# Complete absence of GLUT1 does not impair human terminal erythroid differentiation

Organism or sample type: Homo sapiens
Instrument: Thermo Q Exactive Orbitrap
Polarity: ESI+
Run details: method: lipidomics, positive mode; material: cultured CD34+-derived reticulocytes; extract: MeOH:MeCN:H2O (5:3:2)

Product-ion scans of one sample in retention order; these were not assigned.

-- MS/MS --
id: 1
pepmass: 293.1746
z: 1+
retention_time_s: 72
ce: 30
m/z	Abundance
293.1738	100.0
237.1128	17.0
209.1185	10.8
176.8502	13.3
160.8303	10.3
92.1048	11.8
69.0994	10.6
62.8898	9.9

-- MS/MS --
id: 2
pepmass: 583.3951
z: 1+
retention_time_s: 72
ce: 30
m/z	Abundance
583.3920	89.8
503.0044	70.8
441.4184	75.9
376.3982	57.2
327.4077	58.0
239.1250	61.4
118.0577	58.1
97.9972	52.1
92.1014	100.0
84.0817	62.3
63.9441	52.0

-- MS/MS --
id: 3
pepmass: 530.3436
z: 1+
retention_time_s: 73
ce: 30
m/z	Abundance
300.9605	17.2
201.9297	17.9
170.1538	100.0
92.1016	30.4
65.0467	13.4

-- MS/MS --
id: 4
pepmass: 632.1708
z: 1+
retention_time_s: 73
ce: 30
m/z	Abundance
632.1699	100.0
467.8639	65.1
458.2153	66.9
425.7825	77.1
235.9064	71.0
84.9076	75.8

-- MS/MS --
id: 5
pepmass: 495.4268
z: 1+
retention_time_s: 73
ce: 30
m/z	Abundance
59.0612	100.0

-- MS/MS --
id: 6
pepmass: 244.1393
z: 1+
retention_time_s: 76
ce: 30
m/z	Abundance
184.0818	5.6
179.0762	42.7
179.0397	4.1
161.0658	92.8
161.0292	3.0
160.0452	12.7
142.0348	67.1
137.0293	32.4
124.0243	7.4
119.0191	100.0
104.9203	2.3
101.0088	29.8
92.1041	6.3
50.0568	2.1

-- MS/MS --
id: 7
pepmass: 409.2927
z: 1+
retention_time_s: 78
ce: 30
m/z	Abundance
409.2926	100.0
267.1571	10.2
209.9968	9.4
171.0633	18.0
136.8535	9.0
135.0867	9.4
92.1027	26.7

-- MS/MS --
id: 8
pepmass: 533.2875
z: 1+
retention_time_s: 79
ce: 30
m/z	Abundance
113.8835	35.7
92.1042	100.0
85.4038	36.7
70.3055	45.8
59.2047	38.9
59.0610	48.0
58.2304	32.1
51.3461	29.6
50.6806	34.1

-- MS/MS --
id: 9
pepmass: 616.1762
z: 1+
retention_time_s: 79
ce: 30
m/z	Abundance
616.1718	100.0
611.5488	23.7
557.1608	52.9
328.6576	24.9
276.1535	23.0
215.1663	23.7
203.8761	23.5
184.1766	22.1
95.8587	23.7

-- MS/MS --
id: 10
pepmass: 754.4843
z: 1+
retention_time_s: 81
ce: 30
m/z	Abundance
754.4781	50.1
421.9203	26.0
385.2670	41.2
309.1611	24.9
202.1075	31.3
102.0917	100.0
93.9739	23.4

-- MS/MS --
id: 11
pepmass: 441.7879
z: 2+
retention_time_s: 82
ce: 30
m/z	Abundance
823.9069	7.6
699.4058	13.1
625.4484	7.2
485.2842	19.1
480.7433	7.4
461.6202	7.0
441.7868	26.0
335.2296	9.3
334.7266	69.0
234.1762	13.6
216.1229	30.3
202.1076	31.2
194.5590	6.1
168.1467	6.9
144.1474	6.5
142.3668	7.1
123.1169	40.2
118.8755	6.6
115.0390	6.3
108.1868	6.1
102.0917	100.0
84.0816	8.9
81.0705	11.5
79.6148	7.1
62.0609	5.8
61.3502	5.7

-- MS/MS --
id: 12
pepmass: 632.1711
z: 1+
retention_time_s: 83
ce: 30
m/z	Abundance
632.1703	72.2
589.2820	24.4
248.2152	30.0
105.9321	21.7
94.8645	24.5
92.1032	100.0
58.9956	18.9

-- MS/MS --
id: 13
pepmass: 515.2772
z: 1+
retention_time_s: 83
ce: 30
m/z	Abundance
459.0339	100.0
99.9595	92.3
85.1030	76.0
66.9796	95.5

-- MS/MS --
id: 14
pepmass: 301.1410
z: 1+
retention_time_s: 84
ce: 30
m/z	Abundance
301.1395	100.0
274.1110	84.0
167.3398	84.8
92.8130	91.1
84.3860	79.2

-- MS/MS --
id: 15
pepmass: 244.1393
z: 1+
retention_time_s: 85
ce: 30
m/z	Abundance
203.1126	2.5
184.0820	8.3
179.9781	2.5
179.0760	53.8
179.0397	4.1
178.9985	2.3
161.0657	86.7
161.0292	4.2
160.0450	18.6
143.0552	5.1
142.0348	59.4
137.0294	26.4
124.0245	5.4
119.0191	100.0
101.0087	30.1
92.1033	4.3

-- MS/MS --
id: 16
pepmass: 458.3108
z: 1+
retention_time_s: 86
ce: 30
m/z	Abundance
458.3100	99.7
216.8102	60.6
92.1058	65.2
92.1009	100.0

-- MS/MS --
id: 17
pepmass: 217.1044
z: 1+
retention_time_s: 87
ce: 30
m/z	Abundance
217.1045	100.0
194.0107	12.1
175.9990	7.6
173.8645	8.4
138.8257	7.5
118.0759	6.7
109.1291	7.7
102.9852	7.4
92.1020	13.7

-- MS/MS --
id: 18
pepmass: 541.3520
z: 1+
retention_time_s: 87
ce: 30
m/z	Abundance
400.1032	89.4
257.0064	95.7
99.8577	80.4
62.9901	100.0

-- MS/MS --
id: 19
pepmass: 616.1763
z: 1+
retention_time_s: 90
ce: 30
m/z	Abundance
616.1757	100.0
593.2903	28.4
557.1655	39.2
66.0218	23.2

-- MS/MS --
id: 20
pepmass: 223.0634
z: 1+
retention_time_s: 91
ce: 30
m/z	Abundance
223.0634	52.7
149.0233	100.0
98.9757	23.6
92.1040	65.2
92.0985	22.4
53.9180	18.2

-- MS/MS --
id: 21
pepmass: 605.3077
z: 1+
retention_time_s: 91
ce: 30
m/z	Abundance
378.6536	38.4
363.2889	40.1
164.8223	38.8
155.0105	100.0
136.0210	37.3
92.1050	67.3
71.9638	32.0
59.0610	59.8

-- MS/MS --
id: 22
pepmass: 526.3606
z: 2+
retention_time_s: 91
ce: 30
m/z	Abundance
576.1490	6.6
385.2737	100.0
324.7706	6.6
251.1640	14.9
209.1173	25.4
169.0635	5.3
165.8734	5.5
150.5283	5.5
149.8655	6.2
135.0804	17.2
133.1007	7.8
131.0856	8.3
119.0853	7.5
107.0855	6.2
102.0917	21.4
95.0861	8.1
93.0702	7.3
92.1039	8.6
91.0548	12.3
81.0703	9.9
79.0549	10.9
77.2198	5.2
73.9621	4.7

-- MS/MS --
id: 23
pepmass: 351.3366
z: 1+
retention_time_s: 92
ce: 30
m/z	Abundance
351.3369	100.0
347.2537	5.2
205.9133	4.5
92.1064	8.4
92.1010	10.2
84.9750	4.5
67.9259	4.3

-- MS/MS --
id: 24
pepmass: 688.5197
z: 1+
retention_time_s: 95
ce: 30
m/z	Abundance
670.9624	50.1
543.0443	46.9
481.9957	50.2
425.8048	58.3
394.8100	50.8
304.1678	44.6
245.8523	44.8
184.0736	54.0
97.8985	50.0
92.1018	100.0
89.0605	75.6
64.0618	38.5

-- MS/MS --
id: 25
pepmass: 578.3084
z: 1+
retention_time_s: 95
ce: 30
m/z	Abundance
360.7067	89.3
332.4593	80.0
315.5219	100.0
164.6438	84.0
150.4109	82.0
139.7219	80.5
79.2907	79.9
59.6844	71.2
59.6189	71.7

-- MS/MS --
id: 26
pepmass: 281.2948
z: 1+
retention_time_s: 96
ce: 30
m/z	Abundance
281.2947	100.0
281.2291	0.7

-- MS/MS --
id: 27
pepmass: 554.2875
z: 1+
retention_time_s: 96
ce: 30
m/z	Abundance
501.3275	65.2
443.0317	66.2
416.8373	66.6
297.7187	72.2
191.8316	60.5
92.1012	100.0

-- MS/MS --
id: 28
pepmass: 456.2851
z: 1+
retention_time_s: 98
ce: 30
m/z	Abundance
398.2319	2.3
149.0229	5.7
92.1050	3.7
59.0612	100.0

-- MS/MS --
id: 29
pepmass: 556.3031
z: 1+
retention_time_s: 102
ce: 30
m/z	Abundance
415.2846	65.8
340.8788	58.3
267.9125	51.3
93.0788	48.5
92.1059	51.2
92.1006	100.0

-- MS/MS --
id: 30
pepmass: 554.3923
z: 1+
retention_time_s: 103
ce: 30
m/z	Abundance
496.3376	30.1
184.0733	100.0
141.1167	18.5
119.0655	15.3
104.1073	80.6
92.1016	30.0

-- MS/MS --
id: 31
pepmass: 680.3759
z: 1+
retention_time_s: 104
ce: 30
m/z	Abundance
477.3559	96.5
453.8110	31.4
341.3040	48.5
184.0730	85.4
137.0598	87.1
109.0647	32.2
97.1018	35.4
92.1014	100.0
79.0547	41.8

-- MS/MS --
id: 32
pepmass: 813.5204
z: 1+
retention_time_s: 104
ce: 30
m/z	Abundance
750.5265	63.4
736.5125	100.0
668.4486	73.4
405.1867	62.8
219.2432	45.2
152.1442	52.0
127.9271	48.2
102.0918	87.4
92.1042	64.7
77.9293	45.5

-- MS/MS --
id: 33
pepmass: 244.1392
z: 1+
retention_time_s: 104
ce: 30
m/z	Abundance
184.0822	6.0
179.0758	35.3
161.0658	80.2
160.0454	11.9
143.0551	4.1
142.0349	53.0
137.0293	37.3
124.0245	7.5
119.0191	100.0
107.0613	2.6
101.9506	3.2
101.0087	28.7

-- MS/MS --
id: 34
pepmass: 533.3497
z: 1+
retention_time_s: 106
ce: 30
m/z	Abundance
59.0612	100.0

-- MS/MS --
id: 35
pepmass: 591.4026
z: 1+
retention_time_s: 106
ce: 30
m/z	Abundance
92.1022	4.0
59.0612	100.0

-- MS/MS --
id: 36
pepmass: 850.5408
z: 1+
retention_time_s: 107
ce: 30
m/z	Abundance
850.5345	100.0
768.4578	97.8
485.3773	31.5
485.2841	33.7
468.5440	29.7
285.1799	85.4
284.1848	33.8
202.1069	59.4
166.1588	38.8
123.1172	53.4
84.9297	28.5
84.0814	59.1
72.8827	24.9

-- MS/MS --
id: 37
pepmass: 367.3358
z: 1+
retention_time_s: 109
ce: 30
m/z	Abundance
367.3345	100.0
215.9443	31.9
200.7870	36.0
159.1172	41.3
145.1004	56.2
135.1156	40.8
95.0858	36.8
86.0970	44.7
83.0858	36.4
81.0703	84.6
75.0303	28.5
69.0706	35.0

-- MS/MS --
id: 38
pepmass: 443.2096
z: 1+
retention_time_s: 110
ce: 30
m/z	Abundance
443.2092	14.6
416.9028	7.3
363.2234	7.2
357.0845	18.4
341.0911	24.1
339.0739	9.6
323.0791	100.0
307.0845	19.5
295.0471	7.8
289.0226	10.8
273.0275	54.2
271.0118	11.5
263.0061	10.0
257.0339	9.3
255.0168	57.1
244.9970	13.6
242.9814	7.7
239.0221	11.2
226.9855	13.6
155.1733	6.8
92.1058	8.7
92.1008	15.7
67.0551	28.6
59.0613	20.8

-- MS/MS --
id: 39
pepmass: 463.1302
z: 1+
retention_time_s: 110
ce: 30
m/z	Abundance
459.8939	15.8
456.2768	16.2
413.8260	18.0
355.0695	23.6
299.0623	100.0
281.0511	20.1
225.0432	75.1
223.0632	78.1
210.1574	15.5
91.0577	19.3
59.0611	65.2

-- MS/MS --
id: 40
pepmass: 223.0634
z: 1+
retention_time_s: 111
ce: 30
m/z	Abundance
223.0633	63.0
160.7287	43.5
149.0227	100.0
147.2534	37.8
133.7506	32.5
121.5050	31.9
99.7092	33.8
98.2840	32.3
92.1045	59.3
77.3770	31.5
54.5318	31.8

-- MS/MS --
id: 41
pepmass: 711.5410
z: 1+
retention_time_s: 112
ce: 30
m/z	Abundance
638.8633	21.9
468.8075	19.5
448.1432	20.2
259.1696	33.4
170.9146	16.8
126.0506	18.9
94.1075	20.0
92.1046	52.6
59.0612	100.0

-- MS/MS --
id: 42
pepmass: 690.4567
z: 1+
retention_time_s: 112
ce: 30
m/z	Abundance
599.3559	12.3
543.2919	22.1
461.0922	5.3
395.2411	9.3
365.8214	5.2
323.1859	9.2
267.1215	9.1
259.1689	100.0
221.1171	23.4
203.1057	9.0
184.0720	6.3
92.1063	6.9
92.1014	10.7
85.0289	18.8

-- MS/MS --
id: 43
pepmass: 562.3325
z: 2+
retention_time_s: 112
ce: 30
m/z	Abundance
969.2642	4.0
808.4273	3.4
405.7228	3.0
308.0918	3.6
270.5764	3.4
184.0733	100.0
179.0486	9.9
177.5703	2.6
163.9360	3.4
162.0220	4.4
139.1117	9.5
137.2963	2.6
124.9998	4.6
116.7167	2.9
104.1073	5.5
95.0863	2.6
92.1069	3.8
92.1020	6.1
86.0970	5.4

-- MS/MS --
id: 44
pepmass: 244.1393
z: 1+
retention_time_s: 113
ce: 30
m/z	Abundance
184.0818	5.3
179.0761	58.4
161.0656	94.7
160.0456	17.9
143.0555	5.9
142.0349	72.2
137.0294	36.2
124.0254	4.8
123.9078	3.2
119.0191	100.0
101.0087	30.8
92.1059	6.4
92.1000	7.1
57.0175	3.4

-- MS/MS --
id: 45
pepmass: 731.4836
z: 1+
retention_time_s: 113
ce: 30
m/z	Abundance
606.2145	28.9
582.4642	24.1
577.7209	25.9
470.2916	22.5
422.1078	24.4
335.6581	24.9
278.1153	28.5
213.7949	28.1
162.1908	23.5
125.8999	22.4
92.1011	99.6
59.0611	100.0
51.9153	18.6

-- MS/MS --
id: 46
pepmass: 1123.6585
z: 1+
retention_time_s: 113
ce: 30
m/z	Abundance
575.2033	11.6
235.7169	10.5
184.0732	100.0
92.1024	11.4

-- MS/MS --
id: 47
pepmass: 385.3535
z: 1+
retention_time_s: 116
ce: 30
m/z	Abundance
320.9485	5.0
304.3165	5.2
286.7244	5.2
100.0040	5.4
94.9892	6.1
92.1043	17.9
59.0612	100.0
53.9608	4.0

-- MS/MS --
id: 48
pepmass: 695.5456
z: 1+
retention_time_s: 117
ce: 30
m/z	Abundance
637.4967	10.7
581.4305	15.6
525.3690	14.6
469.3035	2.9
321.2521	7.6
185.0766	4.3
184.0733	23.2
100.1126	6.1
92.1031	3.8
86.0973	2.3
59.0612	100.0

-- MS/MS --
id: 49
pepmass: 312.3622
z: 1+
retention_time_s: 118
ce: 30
m/z	Abundance
312.3619	100.0
284.1811	3.1
198.0434	3.5
92.1065	5.6
92.1003	7.7

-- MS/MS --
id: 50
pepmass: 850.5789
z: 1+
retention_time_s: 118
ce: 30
m/z	Abundance
450.5113	6.1
184.0731	100.0
151.0638	6.0
118.8711	4.7
92.1037	11.8
86.0969	5.8
77.9367	6.2
77.9213	5.1
72.9306	5.3

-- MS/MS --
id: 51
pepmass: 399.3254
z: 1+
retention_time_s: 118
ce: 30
m/z	Abundance
310.3083	44.8
273.0716	22.0
139.1828	20.1
129.0549	22.8
102.0369	21.1
100.8736	20.8
94.0114	18.4
92.1017	62.1
59.0637	17.5
59.0613	100.0
57.0417	16.1
53.9879	16.5
53.9518	17.2
